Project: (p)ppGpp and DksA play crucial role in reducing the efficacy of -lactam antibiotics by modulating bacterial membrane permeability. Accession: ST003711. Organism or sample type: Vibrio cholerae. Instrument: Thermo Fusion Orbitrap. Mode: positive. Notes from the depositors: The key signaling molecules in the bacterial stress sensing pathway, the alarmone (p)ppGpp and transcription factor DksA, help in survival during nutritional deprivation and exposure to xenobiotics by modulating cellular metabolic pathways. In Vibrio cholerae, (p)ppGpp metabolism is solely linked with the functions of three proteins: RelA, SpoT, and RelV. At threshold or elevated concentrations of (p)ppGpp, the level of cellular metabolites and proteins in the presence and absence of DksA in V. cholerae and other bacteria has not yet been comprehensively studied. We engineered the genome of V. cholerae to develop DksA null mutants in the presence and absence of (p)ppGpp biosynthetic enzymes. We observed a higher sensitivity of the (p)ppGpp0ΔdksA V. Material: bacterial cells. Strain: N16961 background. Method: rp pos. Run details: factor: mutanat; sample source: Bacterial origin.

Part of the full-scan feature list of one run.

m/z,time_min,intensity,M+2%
449.360,11.63,1.3e4,-
710.499,11.63,1.2e4,-
130.965,11.63,1.0e4,-
720.487,11.63,1.0e4,-
539.391,11.63,1.0e4,-
617.512,11.63,9.7e3,-
725.002,11.63,9.0e3,-
277.180,11.63,8.1e3,-
399.347,11.66,2.2e4,-
421.329,11.66,2.1e4,-
747.517,11.66,1.5e4,-
693.527,11.66,1.5e4,-
786.514,11.66,1.2e4,-
783.515,11.66,1.1e4,-
519.441,11.66,1.1e4,-
302.144,11.66,8.8e3,-
386.732,11.69,3.4e4,-
495.441,11.69,2.5e4,-
674.475,11.69,2.2e4,-
382.332,11.69,2.0e4,-
429.240,11.69,1.9e4,-
537.535,11.69,1.8e4,-
499.275,11.69,1.6e4,-
750.518,11.69,1.6e4,-
647.465,11.69,1.6e4,-
756.495,11.69,1.5e4,-
378.240,11.69,1.2e4,-
739.016,11.69,1.1e4,-
737.177,11.69,9.8e3,-
400.415,11.69,9.2e3,-
202.033,11.69,8.7e3,-
645.449,11.69,7.9e3,-
551.504,11.72,3.6e4,-
287.237,11.72,3.5e4,-
603.535,11.72,3.1e4,-
760.451,11.72,2.6e4,-
552.353,11.72,2.4e4,-
475.237,11.72,2.4e4,-
486.851,11.72,2.0e4,-
354.337,11.72,2.0e4,-
656.426,11.72,1.8e4,-
477.293,11.72,1.5e4,-
102.100,11.72,1.2e4,-
388.342,11.72,1.2e4,-
689.436,11.72,1.2e4,-
724.977,11.72,1.0e4,-
163.039,11.72,1.0e4,-
615.497,11.72,8.0e3,-
336.699,11.75,2.4e4,-
152.969,11.75,2.3e4,-
130.965,11.75,1.8e4,-
384.746,11.75,1.5e4,-
734.471,11.75,1.5e4,-
380.743,11.75,1.5e4,-
737.006,11.75,1.4e4,-
589.519,11.75,1.1e4,-
349.181,11.75,9.2e3,-
270.279,11.78,3.5e4,-
584.473,11.78,3.1e4,-
628.500,11.78,2.7e4,-
589.429,11.78,2.7e4,-
377.738,11.78,2.6e4,-
787.479,11.78,2.2e4,-
168.980,11.78,2.2e4,-
775.549,11.78,2.1e4,-
417.753,11.78,1.4e4,-
633.454,11.78,1.3e4,-
415.183,11.78,1.2e4,-
257.136,11.78,9.6e3,-
429.198,11.78,7.9e3,-
281.048,11.78,7.8e3,-
788.517,11.78,6.9e3,-
413.324,11.81,3.9e4,-
452.395,11.81,3.9e4,-
762.502,11.81,3.2e4,-
545.403,11.81,3.0e4,-
678.470,11.81,2.8e4,-
408.368,11.81,2.4e4,-
369.298,11.81,2.3e4,-
479.394,11.81,2.3e4,-
391.342,11.81,2.1e4,-
774.459,11.81,2.0e4,-
435.368,11.81,1.8e4,-
745.497,11.81,1.8e4,-
383.765,11.81,1.6e4,-
523.420,11.81,1.5e4,-
175.036,11.81,9.6e3,-
802.490,11.84,3.2e4,-
765.465,11.84,2.1e4,-
103.007,11.84,1.8e4,-
792.462,11.84,1.8e4,-
153.005,11.84,1.5e4,-
138.989,11.84,1.4e4,-
420.722,11.84,1.2e4,-
819.482,11.84,1.1e4,-
154.965,11.84,8.8e3,-
167.023,11.87,1.5e4,-
277.096,11.87,1.4e4,-
788.483,11.87,1.4e4,-
805.453,11.87,1.3e4,-
195.000,11.87,1.1e4,-
764.430,11.87,1.1e4,-
335.165,11.87,1.1e4,-
175.985,11.87,1.0e4,-
371.163,11.87,9.3e3,-
233.077,11.87,8.9e3,-
757.432,11.87,8.9e3,-
163.988,11.87,6.6e3,-
117.989,11.90,2.9e4,-
382.301,11.90,1.4e4,-
199.094,11.90,1.0e4,-
478.368,11.90,1.0e4,-
121.989,11.90,9.1e3,-
185.080,11.90,7.2e3,-
255.059,11.93,3.2e4,-
393.298,11.93,3.0e4,-
71.952,11.93,1.8e4,-
144.981,11.93,1.8e4,-
143.997,11.93,1.6e4,-
136.004,11.93,1.6e4,-
105.040,11.93,1.4e4,-
357.147,11.93,1.2e4,-
81.017,11.93,8.2e3,-
142.035,11.93,7.2e3,-
88.991,11.96,3.5e4,-
70.981,11.96,2.9e4,-
151.045,11.96,1.8e4,-
206.102,11.96,1.1e4,-
317.127,11.96,1.1e4,-
325.135,11.96,9.6e3,-
107.002,11.96,9.5e3,-
524.371,11.96,8.5e3,-
203.059,11.96,8.1e3,-
143.959,11.96,5.7e3,-
103.978,11.99,4.4e4,-
142.949,11.99,4.1e4,-
172.979,11.99,3.9e4,-
125.986,11.99,3.7e4,-
144.948,11.99,3.2e4,-
398.242,11.99,2.9e4,-
120.979,11.99,2.8e4,-
177.007,11.99,2.5e4,-
285.191,11.99,2.2e4,-
180.984,11.99,1.9e4,-
345.195,11.99,1.5e4,-
153.007,11.99,1.5e4,-
219.054,11.99,1.3e4,-
197.115,11.99,1.0e4,-
197.018,11.99,9.8e3,-
443.268,11.99,9.6e3,-
142.918,11.99,6.9e3,-
158.963,12.02,3.5e4,-
359.211,12.02,2.4e4,-
134.959,12.02,2.1e4,-
176.974,12.02,1.8e4,-
158.012,12.02,1.6e4,-
162.959,12.02,1.5e4,-
181.002,12.02,1.2e4,-
342.066,12.02,1.1e4,-
246.944,12.02,1.1e4,-
237.182,12.02,1.0e4,-
236.915,12.02,9.6e3,-
131.002,12.02,9.5e3,-
137.030,12.02,9.3e3,-
482.324,12.02,8.7e3,-
165.089,12.02,7.5e3,-
305.269,12.02,7.4e3,-
175.028,12.02,7.4e3,-
164.947,12.02,7.4e3,-
207.063,12.02,7.1e3,-
221.154,12.05,4.3e4,-
174.976,12.05,2.7e4,-
150.016,12.05,2.0e4,-
160.960,12.05,1.8e4,-
80.948,12.05,1.4e4,-
271.033,12.05,1.1e4,-
88.953,12.05,1.0e4,-
642.743,12.05,9.2e3,-
121.989,12.05,9.0e3,-
371.174,12.05,8.7e3,-
452.277,12.05,7.1e3,-
224.966,12.05,6.9e3,-
152.947,12.05,6.8e3,-
120.027,12.05,6.1e3,-
162.950,12.05,5.7e3,-
376.260,12.08,2.5e4,-
113.019,12.08,1.8e4,-
141.091,12.08,1.2e4,-
121.017,12.08,1.0e4,-
118.990,12.08,9.7e3,-
247.085,12.08,7.0e3,-
284.228,12.11,3.7e4,-
325.178,12.11,1.2e4,-
118.982,12.11,1.1e4,-
131.961,12.11,9.3e3,-
185.080,12.11,7.1e3,-
212.053,12.11,5.7e3,-
163.028,12.11,5.6e3,-
313.214,12.14,2.1e4,-
256.160,12.14,1.4e4,-
